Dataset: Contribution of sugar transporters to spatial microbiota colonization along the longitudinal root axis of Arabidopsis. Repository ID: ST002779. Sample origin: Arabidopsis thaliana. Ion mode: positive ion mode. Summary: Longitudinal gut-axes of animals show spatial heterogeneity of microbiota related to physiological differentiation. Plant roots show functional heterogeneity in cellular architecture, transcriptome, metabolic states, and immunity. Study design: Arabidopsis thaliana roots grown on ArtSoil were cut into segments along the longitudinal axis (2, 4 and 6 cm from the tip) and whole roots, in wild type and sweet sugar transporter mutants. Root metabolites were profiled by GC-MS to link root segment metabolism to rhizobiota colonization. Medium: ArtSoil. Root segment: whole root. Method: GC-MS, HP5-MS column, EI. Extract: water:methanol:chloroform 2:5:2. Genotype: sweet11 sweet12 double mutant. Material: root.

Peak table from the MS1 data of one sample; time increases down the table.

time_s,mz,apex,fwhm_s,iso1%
708,300.0,1.6e3,2,-
709,106.0,1.7e3,45,-
709,83.1,2.1e3,2,-
709,153.1,2.5e3,2,-
709,243.1,1.7e3,4,-
710,184.0,6.5e3,11,-
710,369.1,2.3e3,2,29
710,272.1,2.7e3,2,-
713,85.1,1.7e3,2,-
716,159.1,1.2e4,2,15
716,116.0,5.3e3,2,-
716,244.0,1.6e3,2,-
716,117.0,5.7e3,2,-
716,128.0,1.8e3,3,-
716,176.9,1.6e3,3,-
716,143.0,1.8e3,4,-
716,234.1,3.5e3,2,18
716,307.1,1.8e3,2,-
716,306.1,5.0e3,2,-
716,205.1,4.3e3,2,22
717,191.0,2.1e3,3,-
717,71.0,1.8e3,3,-
717,373.0,1.6e3,1,31
717,218.0,2.9e3,3,-
717,217.1,5.9e3,2,-
718,173.1,3.3e3,2,-
718,97.0,2.0e3,3,-
718,186.0,1.6e3,2,23
718,155.0,5.9e3,2,-
718,125.0,3.2e3,2,-
718,289.1,2.5e3,1,30
718,129.0,2.3e3,8,-
719,211.0,4.2e3,4,-
719,227.0,2.2e3,2,-
720,283.0,2.0e3,4,-
720,146.0,1.7e3,2,-
722,157.1,2.9e3,2,-
722,156.1,6.1e3,2,-
723,327.1,2.7e3,2,-
723,254.0,1.8e3,2,-
724,244.1,1.5e3,4,-
725,217.1,5.0e3,2,-
725,218.0,1.5e3,1,-
728,170.0,1.5e3,2,-
728,143.0,1.9e3,6,-
728,142.1,5.1e3,2,-
728,70.0,2.2e3,2,-
730,203.0,2.2e3,2,-
731,84.0,1.3e4,2,-
731,129.1,1.1e4,2,-
731,100.0,9.7e3,2,-
731,72.1,4.1e3,4,-
731,115.0,3.2e3,2,-
731,113.0,2.7e3,2,-
731,114.0,2.5e3,2,-
731,85.0,2.2e3,2,-
731,214.0,1.7e3,2,-
731,102.0,1.6e3,3,-
731,218.1,1.1e4,2,-
731,133.0,8.4e3,2,-
731,363.2,8.0e3,2,34
731,204.1,7.0e3,2,-
731,258.1,6.5e3,2,28
731,245.1,3.8e3,2,-
731,320.1,3.5e3,1,-
731,132.0,3.2e3,2,-
731,219.1,3.0e3,2,-
731,101.0,2.5e3,3,-
731,205.0,2.4e3,2,-
731,202.0,2.3e3,2,-
731,116.0,2.0e3,2,-
731,135.0,1.9e3,7,-
731,150.0,1.6e3,2,-
731,86.0,1.6e3,3,-
731,140.0,3.5e3,2,-
731,221.0,3.5e3,2,-
731,174.0,3.1e3,2,-
731,274.1,3.1e3,2,-
731,217.1,4.1e3,2,-
733,267.0,1.2e4,1,27
733,223.1,8.7e3,2,24
733,193.0,5.9e3,2,18
733,282.1,3.8e3,2,31
734,262.1,5.5e3,2,28
735,217.1,2.8e3,4,-
736,192.1,5.8e3,2,-
737,218.1,1.1e4,2,17
738,231.1,3.4e3,2,-
740,188.1,1.2e4,2,-
740,216.1,5.6e3,2,-
740,303.1,3.4e3,1,34
740,189.0,3.2e3,2,-
740,218.0,2.9e3,2,-
740,172.0,2.0e3,2,-
740,213.1,1.8e3,1,-
740,190.1,1.8e3,2,-
740,231.0,3.2e3,2,-
740,100.0,2.8e3,3,-
740,114.0,1.5e3,2,-
740,217.1,3.7e3,2,-
740,204.1,3.5e3,2,-
740,333.1,1.8e3,2,-
741,174.1,9.2e3,2,20
741,86.0,1.7e3,2,-
741,197.0,1.6e3,2,-
742,397.2,6.4e3,2,32
742,377.1,5.0e3,2,-
743,84.0,1.8e3,3,-
743,226.1,2.0e3,2,-
743,129.0,6.1e3,2,-
743,132.0,6.9e3,2,-
743,145.0,3.6e3,2,-
743,173.0,1.8e3,2,-
744,211.0,2.0e3,2,21
746,116.0,1.6e3,3,-
746,214.2,6.1e3,2,23
748,429.0,1.6e3,2,-
748,593.2,1.6e3,2,52
748,591.2,3.4e3,2,47
749,271.0,2.6e3,2,-
750,252.9,1.6e3,2,-
750,399.0,5.6e3,2,-
750,117.0,4.3e3,3,-
750,265.0,3.6e3,2,-
750,193.0,3.0e3,2,-
750,386.9,2.8e3,2,32
750,326.0,2.4e3,3,-
750,491.0,2.1e3,2,40
750,384.9,8.6e3,2,36
750,341.0,6.3e3,4,-
750,133.0,5.9e3,3,-
750,325.0,5.8e3,2,-
750,339.0,5.4e3,2,-
750,489.1,4.7e3,2,-
750,205.1,4.7e3,2,25
750,191.0,4.6e3,2,-
750,145.0,2.8e3,2,-
750,490.1,2.6e3,2,-
750,400.0,2.5e3,2,-
750,342.0,2.5e3,2,-
750,295.1,2.5e3,4,-
750,279.0,1.9e3,2,-
750,322.9,1.8e3,2,-
750,87.0,1.7e3,3,-
750,342.9,1.5e3,4,36
750,245.1,4.0e3,2,23
750,577.2,3.1e3,2,58
750,250.9,3.0e3,2,26
750,248.9,3.0e3,2,-
750,473.0,2.9e3,2,-
750,383.0,2.7e3,2,-
750,457.0,2.4e3,2,-
750,340.0,2.3e3,2,-
750,189.0,2.1e3,2,-
750,231.1,1.7e3,2,-
750,474.0,1.6e3,2,-
750,579.2,1.6e3,2,44
753,217.0,2.9e3,3,-
758,307.1,2.8e3,2,33
758,275.1,2.0e3,2,-
758,217.1,9.8e3,2,-
759,245.0,2.5e3,3,-
759,221.0,2.7e3,7,-
760,74.0,8.0e3,2,-
760,202.0,8.0e3,2,-
760,133.0,6.8e3,2,-
760,115.0,3.4e3,2,-
760,204.0,2.9e3,4,-
760,114.0,2.6e3,2,-
760,144.0,2.1e3,2,-
760,172.0,1.9e3,2,-
760,232.1,9.9e3,2,-
760,218.1,8.9e3,2,-
760,100.0,7.8e3,2,-
760,159.0,6.1e3,2,-
760,258.1,5.9e3,2,-
760,189.0,4.7e3,2,-
760,142.0,4.2e3,2,-
760,215.1,3.9e3,2,-
760,190.0,3.7e3,2,-
760,118.0,3.0e3,2,-
760,219.1,3.0e3,2,-
760,203.0,2.5e3,2,-
760,259.1,1.9e3,2,-
760,117.1,1.0e4,2,-
760,213.1,4.7e3,2,-
760,233.1,4.1e3,2,15
760,333.1,3.3e3,2,28
760,243.1,2.8e3,2,-
760,348.1,2.5e3,2,35
760,143.0,2.5e3,3,-
760,128.0,2.4e3,2,-
760,146.0,2.0e3,1,-
760,101.0,1.9e3,3,-
760,102.0,1.8e3,2,-
760,214.1,1.7e3,2,-
760,160.0,1.6e3,2,-
761,103.0,5.9e3,3,-
761,216.1,2.4e3,2,-
761,129.0,2.1e3,5,-
761,246.0,1.5e3,3,-
761,271.0,4.0e3,2,32
761,305.1,2.0e3,2,-
761,205.0,1.6e3,2,-
761,307.1,2.9e3,2,-
764,197.0,2.3e3,2,-
765,174.0,2.5e3,2,-
767,197.1,2.7e3,2,23
767,212.1,1.8e3,2,-
767,155.0,1.7e3,2,-
769,221.0,1.6e3,4,-
769,190.0,1.9e3,2,-
769,277.1,4.3e3,2,26
769,129.0,4.3e3,2,-
769,205.0,3.8e3,2,-
769,89.0,2.1e3,4,-
770,189.0,6.9e3,2,-
770,117.0,4.7e3,4,-
770,160.0,3.3e3,2,-
770,191.0,2.7e3,3,-
770,233.1,2.6e3,2,-
770,95.0,1.6e3,2,-
770,187.1,5.1e3,2,19
770,204.1,4.5e3,2,-
770,139.0,2.5e3,4,-
770,143.0,1.7e3,3,-
770,93.0,1.6e3,2,-
770,169.1,4.4e3,2,-
770,303.1,3.7e3,2,28
770,138.0,1.8e3,2,-
770,239.0,1.6e3,2,27
770,416.1,1.9e3,1,-
771,145.0,2.2e3,3,-
771,172.0,1.8e3,2,-
772,84.0,7.3e3,2,-
772,83.1,7.0e3,2,-
772,157.0,6.8e3,2,-
772,90.1,6.0e3,2,-
772,116.0,5.4e3,2,-
772,158.0,4.9e3,2,-
772,230.1,2.8e3,2,-
772,146.1,2.1e3,1,-
772,86.9,1.8e3,4,-
772,258.0,1.7e3,2,-
772,140.0,1.6e3,2,-
772,257.0,1.6e3,2,-
772,144.0,1.6e3,2,-
772,142.0,1.5e3,2,-
772,74.1,6.6e3,4,-
772,229.1,4.8e3,2,-
772,275.1,3.0e3,2,-
772,243.1,3.2e3,2,-
774,166.0,3.3e3,2,-
774,85.0,1.7e3,2,-
774,255.0,2.2e3,2,-
774,181.0,2.2e3,2,-
774,224.0,2.0e3,2,-
774,240.0,1.8e3,1,-
774,199.1,6.8e3,2,17
774,203.0,1.7e3,3,-
775,128.0,3.3e3,3,-
775,221.1,9.2e3,2,24
775,145.0,3.4e3,2,-
775,165.1,3.0e3,2,-
775,219.1,2.0e3,2,-
775,129.0,9.0e3,2,-
775,217.1,3.9e3,2,-
775,261.1,3.0e3,2,29
775,165.0,2.9e3,2,-
775,306.1,2.8e3,2,-
775,307.1,1.6e3,2,-
775,275.1,7.8e3,2,27
775,145.1,3.1e3,3,-
775,205.1,2.7e3,2,-
775,288.1,2.6e3,1,-
775,244.1,1.7e3,2,-
775,171.0,1.9e3,2,-
775,272.1,1.7e3,2,-
777,66.9,2.0e3,1,-
777,83.0,3.7e3,2,-
777,109.0,2.3e3,2,-
777,161.0,2.1e3,2,-
778,123.1,4.3e3,2,-
778,82.1,2.3e3,2,-
778,96.1,2.3e3,2,-
778,95.1,2.2e3,2,-
778,231.1,2.1e3,2,-
778,67.0,2.0e3,2,-
778,137.1,4.0e3,2,-
778,111.0,3.0e3,2,-
778,138.1,1.8e3,2,-
778,151.1,1.7e3,2,-
778,160.1,8.6e3,2,-
778,189.0,5.0e3,2,-
778,321.1,4.0e3,2,36
778,180.1,3.2e3,2,22
778,179.1,3.1e3,2,-
778,81.0,2.4e3,3,-
778,125.1,2.1e3,2,-
778,305.0,1.9e3,2,-
778,124.0,1.9e3,2,-
778,84.1,6.2e3,2,-
778,156.1,4.1e3,2,-
778,102.0,2.0e3,2,-
778,230.1,1.7e3,2,-
779,245.0,2.0e3,2,-
779,255.0,3.0e3,2,29
779,257.0,1.5e3,3,-
779,345.1,3.3e3,1,32
780,307.1,1.5e3,2,-
781,86.0,1.9e3,2,-
781,113.0,4.1e3,2,-
781,114.0,2.6e3,2,-
781,100.1,1.2e4,2,-
781,146.0,1.7e3,3,-
782,129.0,1.2e4,2,-
782,103.0,8.2e3,2,15
782,133.0,6.9e3,2,-
782,117.0,5.9e3,2,-
782,143.0,4.9e3,2,-
782,101.0,3.5e3,2,-
782,171.0,2.3e3,2,-
782,81.0,2.3e3,2,-
782,245.0,1.9e3,2,27
782,273.0,1.8e3,1,29
782,177.0,1.5e3,2,-
782,189.0,1.2e4,2,21
782,243.1,5.7e3,2,28
782,161.0,3.8e3,1,18
782,116.0,2.9e3,2,-
782,155.0,2.7e3,2,-
782,142.0,2.3e3,2,-
782,317.1,2.2e3,1,-
783,260.1,3.6e3,2,-
784,242.1,6.1e3,2,-
784,70.0,2.2e3,3,-
784,157.0,1.9e3,5,-
784,281.0,6.6e3,2,28
784,341.0,3.6e3,2,37
785,207.0,1.0e4,2,25
785,295.1,8.1e3,2,32
785,369.1,3.2e3,2,-
785,355.1,2.2e3,2,38
785,370.0,1.8e3,2,-
785,319.1,1.9e3,2,-
785,326.9,1.9e3,2,32
786,217.1,3.8e3,2,-
788,212.1,2.3e3,6,-
788,197.1,3.9e3,6,22
791,416.1,3.4e3,2,39
791,313.1,1.5e3,2,-
794,299.0,2.0e3,2,27
795,304.1,9.9e3,2,-
795,153.0,1.7e3,2,-
795,100.0,7.8e3,2,-
795,116.0,7.2e3,2,-
795,202.1,7.0e3,2,-
795,244.1,6.4e3,2,-
795,305.1,6.0e3,2,-
795,200.1,5.7e3,2,-
795,158.0,5.5e3,2,-
795,114.0,4.5e3,1,-
795,112.0,4.3e3,1,-
795,145.0,4.1e3,2,-
795,260.1,3.9e3,1,-
795,84.0,3.3e3,2,-
795,140.0,3.0e3,2,-
795,215.1,2.9e3,2,-
795,102.0,2.8e3,2,-
795,173.0,2.6e3,2,-
795,171.0,2.4e3,2,-
795,61.0,2.0e3,3,-
795,83.0,1.9e3,2,-
795,151.0,1.9e3,2,-
795,247.0,1.9e3,2,-
795,81.0,1.8e3,2,-
795,187.0,1.7e3,2,-
795,70.0,1.7e3,3,-
795,87.9,1.5e3,2,-
795,71.0,1.5e3,4,-
795,344.2,1.4e4,2,-
795,130.1,1.3e4,2,-
795,345.2,1.2e4,2,-
795,211.1,1.1e4,1,-
795,139.0,1.1e4,2,-
795,329.1,9.4e3,2,-
795,301.1,8.3e3,2,32
795,230.1,8.2e3,2,-
795,113.0,8.2e3,2,-
795,72.1,7.8e3,2,-
795,291.1,7.3e3,2,-
795,101.0,6.9e3,2,-
795,306.1,6.9e3,2,-
795,132.0,6.4e3,2,-
795,278.1,6.3e3,2,-
795,419.2,6.2e3,2,43
795,245.1,6.2e3,2,-
795,115.0,5.8e3,2,-
795,172.0,5.6e3,2,-
795,434.2,5.2e3,1,38
